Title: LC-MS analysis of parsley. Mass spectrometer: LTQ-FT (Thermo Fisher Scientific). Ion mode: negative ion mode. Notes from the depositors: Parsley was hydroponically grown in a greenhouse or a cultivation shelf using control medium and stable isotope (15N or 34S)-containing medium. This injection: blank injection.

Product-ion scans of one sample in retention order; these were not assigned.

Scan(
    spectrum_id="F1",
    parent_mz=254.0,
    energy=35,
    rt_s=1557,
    masses=[208.0, 206.9, 236.0, 217.8, 210.9, 215.9, 210.0, 226.1],
    heights=[999, 585, 564, 165, 115, 104, 86, 70]
)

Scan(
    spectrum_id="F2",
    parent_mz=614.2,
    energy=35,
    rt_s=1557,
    masses=[569.8, 524.6, 614.1, 552.7, 479.7, 308.2, 483.6, 468.0, 544.9, 533.4],
    heights=[999, 832, 829, 788, 310, 301, 257, 245, 227, 163]
)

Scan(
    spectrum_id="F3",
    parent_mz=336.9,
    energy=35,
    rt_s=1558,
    masses=[191.0, 292.9, 146.9, 262.9, 290.8],
    heights=[999, 998, 118, 69, 69]
)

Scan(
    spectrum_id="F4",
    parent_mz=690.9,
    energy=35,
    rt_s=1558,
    masses=[644.7, 672.5, 628.5, 667.8, 662.6, 684.3, 561.2, 648.8, 654.2],
    heights=[999, 474, 386, 373, 206, 179, 160, 153, 63]
)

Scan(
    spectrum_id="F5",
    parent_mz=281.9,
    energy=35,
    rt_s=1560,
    masses=[235.9, 238.0, 263.9],
    heights=[999, 62, 33]
)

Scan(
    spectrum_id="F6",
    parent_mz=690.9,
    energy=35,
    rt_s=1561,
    masses=[644.9, 555.9, 622.8, 410.1, 625.9, 669.3, 664.6, 648.9, 663.1, 594.4, 309.3, 659.9],
    heights=[999, 324, 307, 252, 209, 204, 199, 150, 139, 111, 103, 50]
)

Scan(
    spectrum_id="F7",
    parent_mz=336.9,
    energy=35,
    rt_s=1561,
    masses=[292.9, 190.8, 319.0, 290.9, 245.0, 268.9, 263.0, 191.9, 147.0, 320.9, 129.1, 291.5, 280.0, 256.2],
    heights=[999, 576, 178, 149, 126, 99, 84, 65, 65, 54, 39, 38, 38, 30]
)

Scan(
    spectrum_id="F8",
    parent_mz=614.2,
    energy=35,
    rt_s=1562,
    masses=[551.7, 545.8, 526.0, 568.3, 569.1, 409.6, 596.0, 358.5, 304.5, 590.8, 605.5, 569.7, 539.9, 305.7, 556.8],
    heights=[999, 827, 769, 757, 724, 626, 535, 460, 357, 317, 287, 229, 217, 131, 101]
)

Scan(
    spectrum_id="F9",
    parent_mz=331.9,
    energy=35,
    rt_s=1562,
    masses=[285.9, 239.9, 303.2],
    heights=[999, 88, 53]
)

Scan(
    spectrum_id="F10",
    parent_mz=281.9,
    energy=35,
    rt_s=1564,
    masses=[236.0, 238.1],
    heights=[999, 64]
)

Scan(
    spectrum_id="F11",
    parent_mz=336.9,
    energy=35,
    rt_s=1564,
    masses=[293.0, 291.1, 190.9, 275.2, 190.1, 308.8, 207.1, 147.0, 177.0, 309.4, 270.8, 253.9],
    heights=[999, 457, 296, 119, 109, 94, 88, 64, 62, 45, 38, 34]
)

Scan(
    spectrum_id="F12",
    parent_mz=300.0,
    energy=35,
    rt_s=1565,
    masses=[253.9, 256.1, 281.9],
    heights=[999, 62, 61]
)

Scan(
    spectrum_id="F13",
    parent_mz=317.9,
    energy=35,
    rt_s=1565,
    masses=[272.1, 226.0, 300.1, 273.9, 271.0, 273.3, 299.3],
    heights=[999, 67, 63, 61, 48, 39, 30]
)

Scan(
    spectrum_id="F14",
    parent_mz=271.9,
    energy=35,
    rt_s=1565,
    masses=[257.0, 225.8, 236.0, 254.1, 227.9],
    heights=[999, 399, 234, 144, 61]
)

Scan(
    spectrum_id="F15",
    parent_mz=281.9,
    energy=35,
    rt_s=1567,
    masses=[235.9, 238.1],
    heights=[999, 40]
)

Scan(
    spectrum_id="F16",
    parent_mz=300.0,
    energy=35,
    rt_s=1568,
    masses=[254.1, 253.0, 256.0, 282.0, 210.0],
    heights=[999, 120, 80, 68, 42]
)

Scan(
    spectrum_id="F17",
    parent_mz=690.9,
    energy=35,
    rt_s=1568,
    masses=[644.6, 668.1, 556.8, 690.8, 672.5, 628.6, 339.6, 366.8, 606.3, 578.0],
    heights=[999, 307, 303, 266, 252, 186, 140, 107, 90, 86]
)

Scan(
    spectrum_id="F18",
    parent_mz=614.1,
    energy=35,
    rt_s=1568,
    masses=[604.9, 467.7, 614.0, 569.0, 567.8, 595.7],
    heights=[999, 963, 831, 829, 807, 479]
)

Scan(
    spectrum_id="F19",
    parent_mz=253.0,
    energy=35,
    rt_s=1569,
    masses=[207.0],
    heights=[999]
)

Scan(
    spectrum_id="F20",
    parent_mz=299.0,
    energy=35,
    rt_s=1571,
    masses=[253.0],
    heights=[999]
)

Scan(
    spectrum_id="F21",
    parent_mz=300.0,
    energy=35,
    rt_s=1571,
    masses=[254.1, 253.2, 282.1, 255.9, 207.9, 232.0, 281.2, 284.9, 264.1],
    heights=[999, 384, 165, 122, 73, 60, 59, 40, 38]
)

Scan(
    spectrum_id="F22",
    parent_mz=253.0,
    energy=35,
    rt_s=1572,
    masses=[207.0],
    heights=[999]
)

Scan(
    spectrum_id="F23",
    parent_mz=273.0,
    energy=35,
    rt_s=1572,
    masses=[227.1, 258.0, 180.9, 229.0],
    heights=[999, 85, 70, 63]
)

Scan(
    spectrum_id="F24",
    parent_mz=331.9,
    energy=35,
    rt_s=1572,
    masses=[286.0, 240.0, 314.1, 285.0, 239.1, 288.2],
    heights=[999, 127, 123, 95, 41, 40]
)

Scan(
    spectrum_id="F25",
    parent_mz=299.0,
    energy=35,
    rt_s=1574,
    masses=[253.0],
    heights=[999]
)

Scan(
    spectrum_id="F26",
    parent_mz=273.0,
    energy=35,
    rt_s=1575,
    masses=[227.0, 255.0, 258.0, 229.0],
    heights=[999, 138, 109, 55]
)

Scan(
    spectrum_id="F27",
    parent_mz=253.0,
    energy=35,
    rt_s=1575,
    masses=[207.0],
    heights=[999]
)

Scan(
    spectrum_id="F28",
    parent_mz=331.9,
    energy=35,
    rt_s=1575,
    masses=[286.0, 240.0, 313.9, 313.3, 296.1],
    heights=[999, 131, 62, 62, 51]
)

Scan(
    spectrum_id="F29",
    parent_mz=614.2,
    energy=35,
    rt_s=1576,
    masses=[447.6, 605.8, 595.5, 553.1, 524.9, 511.0, 311.2, 438.4, 598.1, 587.0, 536.0, 591.8],
    heights=[999, 907, 622, 588, 492, 391, 372, 342, 337, 115, 96, 96]
)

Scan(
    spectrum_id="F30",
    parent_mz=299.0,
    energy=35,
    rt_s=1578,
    masses=[253.0],
    heights=[999]
)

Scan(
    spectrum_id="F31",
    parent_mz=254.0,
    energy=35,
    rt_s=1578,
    masses=[208.0, 207.1, 235.9, 218.0, 216.0, 238.9, 185.1, 226.0, 210.1, 162.9, 83.0, 221.9],
    heights=[999, 748, 612, 565, 131, 64, 61, 60, 46, 40, 34, 34]
)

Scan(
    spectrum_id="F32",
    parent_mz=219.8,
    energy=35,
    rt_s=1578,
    masses=[201.9, 204.9, 176.1, 201.1, 172.9, 219.9, 166.8, 181.7, 184.1, 125.8],
    heights=[999, 370, 93, 87, 57, 41, 35, 34, 31, 30]
)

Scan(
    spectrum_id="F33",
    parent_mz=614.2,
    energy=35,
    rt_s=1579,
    masses=[596.0, 604.8, 566.7, 459.3, 568.1, 592.2, 590.9],
    heights=[999, 896, 757, 688, 599, 308, 146]
)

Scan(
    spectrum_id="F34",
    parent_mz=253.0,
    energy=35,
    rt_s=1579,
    masses=[207.0],
    heights=[999]
)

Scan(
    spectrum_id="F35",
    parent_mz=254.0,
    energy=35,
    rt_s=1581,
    masses=[207.9, 236.0, 217.9, 207.0, 210.3, 215.9, 224.0, 209.5, 238.8],
    heights=[999, 516, 354, 338, 82, 60, 57, 56, 46]
)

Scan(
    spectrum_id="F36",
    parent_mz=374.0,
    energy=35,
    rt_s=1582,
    masses=[327.9, 282.0, 356.0, 346.2, 329.8, 328.5, 286.1, 358.9, 246.0, 216.2],
    heights=[999, 750, 370, 132, 132, 121, 51, 50, 47, 43]
)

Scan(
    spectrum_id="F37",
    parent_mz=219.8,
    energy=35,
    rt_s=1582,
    masses=[201.8, 205.0, 175.8, 219.9, 184.1, 192.1, 125.9, 146.1, 175.1, 176.9, 174.0, 204.1],
    heights=[999, 474, 239, 175, 150, 140, 107, 100, 85, 80, 51, 43]
)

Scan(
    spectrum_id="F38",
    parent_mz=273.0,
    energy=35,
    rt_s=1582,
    masses=[227.0, 228.9, 258.0, 255.0],
    heights=[999, 98, 58, 40]
)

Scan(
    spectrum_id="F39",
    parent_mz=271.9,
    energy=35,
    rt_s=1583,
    masses=[257.0, 226.0, 236.0, 225.4, 254.0, 228.0, 254.7, 272.0, 203.0],
    heights=[999, 415, 323, 195, 155, 42, 40, 36, 32]
)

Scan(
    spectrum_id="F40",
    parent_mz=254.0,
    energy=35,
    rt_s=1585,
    masses=[208.1, 236.0, 217.9, 207.1, 216.0, 210.2],
    heights=[999, 495, 373, 307, 41, 38]
)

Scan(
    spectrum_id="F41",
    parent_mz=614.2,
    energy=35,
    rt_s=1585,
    masses=[591.8, 614.4, 567.8, 597.1, 580.9, 604.7, 584.2, 596.0, 570.4],
    heights=[999, 958, 826, 747, 430, 208, 192, 158, 108]
)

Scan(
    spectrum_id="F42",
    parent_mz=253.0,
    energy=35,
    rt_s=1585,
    masses=[207.1],
    heights=[999]
)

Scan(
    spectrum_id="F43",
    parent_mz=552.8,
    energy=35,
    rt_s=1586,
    masses=[535.0, 552.5, 543.4, 463.3, 490.9, 507.1, 514.6, 536.3, 510.1, 248.8, 480.9, 530.2],
    heights=[999, 992, 877, 216, 185, 139, 134, 114, 95, 95, 88, 69]
)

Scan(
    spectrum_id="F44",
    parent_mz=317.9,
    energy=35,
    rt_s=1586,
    masses=[272.0, 300.1, 226.0, 299.2, 221.8, 270.9],
    heights=[999, 118, 103, 57, 34, 31]
)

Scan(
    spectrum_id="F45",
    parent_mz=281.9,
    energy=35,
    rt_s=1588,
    masses=[236.0, 246.0, 238.1],
    heights=[999, 60, 40]
)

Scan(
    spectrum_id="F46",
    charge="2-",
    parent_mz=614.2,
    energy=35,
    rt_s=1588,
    masses=[568.7, 604.9, 577.2, 591.2, 546.7, 595.6, 584.3, 496.6, 1026.4, 615.7, 613.8, 541.8, 380.6, 610.7, 593.7, 618.0],
    heights=[999, 858, 677, 427, 373, 340, 328, 316, 247, 218, 210, 172, 166, 143, 135, 48]
)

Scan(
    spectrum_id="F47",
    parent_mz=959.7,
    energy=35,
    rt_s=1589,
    masses=[821.1, 913.2],
    heights=[999, 312]
)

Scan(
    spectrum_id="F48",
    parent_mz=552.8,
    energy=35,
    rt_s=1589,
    masses=[534.6, 542.7, 552.9, 538.5, 506.9, 544.6, 507.7, 484.2, 509.1, 510.9],
    heights=[999, 835, 803, 653, 580, 425, 269, 246, 145, 123]
)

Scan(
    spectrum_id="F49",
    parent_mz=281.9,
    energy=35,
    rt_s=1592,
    masses=[235.9, 238.0, 245.9],
    heights=[999, 52, 37]
)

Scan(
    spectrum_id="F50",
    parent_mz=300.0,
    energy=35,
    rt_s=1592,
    masses=[254.1, 253.0, 281.9, 256.0, 206.9],
    heights=[999, 177, 82, 44, 34]
)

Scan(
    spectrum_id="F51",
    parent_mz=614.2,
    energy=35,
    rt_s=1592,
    masses=[592.6, 567.9, 605.0, 606.0, 312.0, 568.7, 596.9, 523.9, 598.2, 556.9, 579.0, 602.2, 611.7, 361.9],
    heights=[999, 831, 659, 546, 541, 422, 395, 387, 349, 316, 292, 226, 197, 182]
)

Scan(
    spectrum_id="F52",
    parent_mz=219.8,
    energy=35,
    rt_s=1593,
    masses=[201.9, 204.7, 201.0, 175.8, 174.0, 192.1, 205.3, 193.0, 148.1, 219.7],
    heights=[999, 310, 251, 161, 112, 103, 83, 75, 44, 41]
)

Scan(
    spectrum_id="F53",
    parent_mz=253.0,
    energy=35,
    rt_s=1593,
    masses=[207.0],
    heights=[999]
)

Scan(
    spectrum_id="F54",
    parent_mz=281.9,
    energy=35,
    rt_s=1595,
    masses=[235.9, 238.0, 245.9],
    heights=[999, 38, 38]
)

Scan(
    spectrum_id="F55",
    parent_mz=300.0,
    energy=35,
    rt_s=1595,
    masses=[254.1, 253.2, 282.0, 256.0],
    heights=[999, 180, 41, 34]
)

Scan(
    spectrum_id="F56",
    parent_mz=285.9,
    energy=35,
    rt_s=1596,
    masses=[240.0, 242.0, 268.0, 267.1, 223.4],
    heights=[999, 50, 48, 41, 38]
)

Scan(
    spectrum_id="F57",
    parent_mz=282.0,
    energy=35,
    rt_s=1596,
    masses=[235.9, 245.9],
    heights=[999, 35]
)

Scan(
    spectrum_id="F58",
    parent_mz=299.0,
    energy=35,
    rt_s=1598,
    masses=[253.1],
    heights=[999]
)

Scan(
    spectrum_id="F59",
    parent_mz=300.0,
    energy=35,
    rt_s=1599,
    masses=[254.1, 253.1, 255.9, 263.9, 281.6, 231.9],
    heights=[999, 233, 70, 39, 34, 32]
)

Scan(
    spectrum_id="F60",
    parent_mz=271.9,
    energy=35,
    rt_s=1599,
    masses=[256.9, 225.9, 236.0, 254.1, 254.9, 234.1],
    heights=[999, 343, 138, 125, 39, 31]
)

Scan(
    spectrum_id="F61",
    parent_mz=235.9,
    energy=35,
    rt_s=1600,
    masses=[191.8, 145.9, 221.0, 148.0, 218.0, 164.7],
    heights=[999, 932, 700, 155, 53, 32]
)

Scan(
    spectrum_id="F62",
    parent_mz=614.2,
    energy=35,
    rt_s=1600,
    masses=[596.4, 571.0, 568.0, 595.2, 599.9, 591.3, 545.6, 604.4, 600.6, 556.7, 569.9],
    heights=[999, 584, 573, 429, 392, 313, 286, 278, 254, 133, 111]
)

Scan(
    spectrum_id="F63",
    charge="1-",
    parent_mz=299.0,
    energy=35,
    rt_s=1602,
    masses=[253.0],
    heights=[999]
)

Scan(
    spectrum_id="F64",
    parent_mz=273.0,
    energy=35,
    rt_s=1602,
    masses=[227.1, 257.9, 180.8, 229.0, 225.1, 255.1],
    heights=[999, 87, 43, 41, 37, 33]
)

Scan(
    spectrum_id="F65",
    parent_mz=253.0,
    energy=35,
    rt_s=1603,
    masses=[207.1],
    heights=[999]
)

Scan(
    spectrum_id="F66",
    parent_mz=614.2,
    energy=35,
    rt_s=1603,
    masses=[567.4, 570.0, 568.8, 500.4, 329.6, 546.8, 550.3, 572.7, 444.4, 501.7, 605.4, 593.1, 596.5],
    heights=[999, 712, 524, 359, 287, 231, 229, 203, 192, 165, 116, 109, 82]
)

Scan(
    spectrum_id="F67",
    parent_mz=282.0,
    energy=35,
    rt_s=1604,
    masses=[235.9, 245.9, 238.1],
    heights=[999, 34, 31]
)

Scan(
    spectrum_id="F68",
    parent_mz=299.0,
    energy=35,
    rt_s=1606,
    masses=[253.0],
    heights=[999]
)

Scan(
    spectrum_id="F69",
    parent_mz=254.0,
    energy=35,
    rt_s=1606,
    masses=[208.0, 236.0, 207.0, 217.9, 209.9],
    heights=[999, 527, 463, 354, 64]
)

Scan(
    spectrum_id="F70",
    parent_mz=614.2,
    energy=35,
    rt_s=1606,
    masses=[567.9, 605.9, 570.5, 592.3, 575.9, 401.2, 582.2, 590.6, 595.7, 377.1, 534.3, 600.0, 467.7, 553.2, 530.2, 596.6, 571.8, 598.1],
    heights=[999, 658, 538, 475, 470, 408, 399, 383, 349, 289, 242, 226, 225, 207, 189, 188, 184, 179]
)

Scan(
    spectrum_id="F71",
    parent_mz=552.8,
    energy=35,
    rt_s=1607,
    masses=[506.5, 534.5, 529.9, 526.2, 535.6, 464.9, 509.1, 478.7, 480.9, 249.1, 496.0, 421.9, 484.8],
    heights=[999, 434, 341, 257, 193, 138, 134, 72, 72, 61, 54, 50, 43]
)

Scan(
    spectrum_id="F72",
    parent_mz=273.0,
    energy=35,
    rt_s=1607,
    masses=[227.0, 255.0, 258.0, 180.8],
    heights=[999, 85, 79, 38]
)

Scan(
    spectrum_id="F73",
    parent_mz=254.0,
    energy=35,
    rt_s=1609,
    masses=[208.1, 236.0, 218.0, 207.0, 209.9, 216.0, 239.0],
    heights=[999, 847, 360, 296, 90, 82, 34]
)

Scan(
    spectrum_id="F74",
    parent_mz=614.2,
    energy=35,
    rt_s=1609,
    masses=[605.9, 558.8, 596.6, 548.9, 525.5, 602.7, 574.8, 551.5, 552.9, 588.3, 557.4, 578.0, 306.0, 470.2, 614.4, 528.8],
    heights=[999, 539, 422, 376, 281, 267, 260, 208, 194, 178, 167, 161, 149, 127, 123, 87]
)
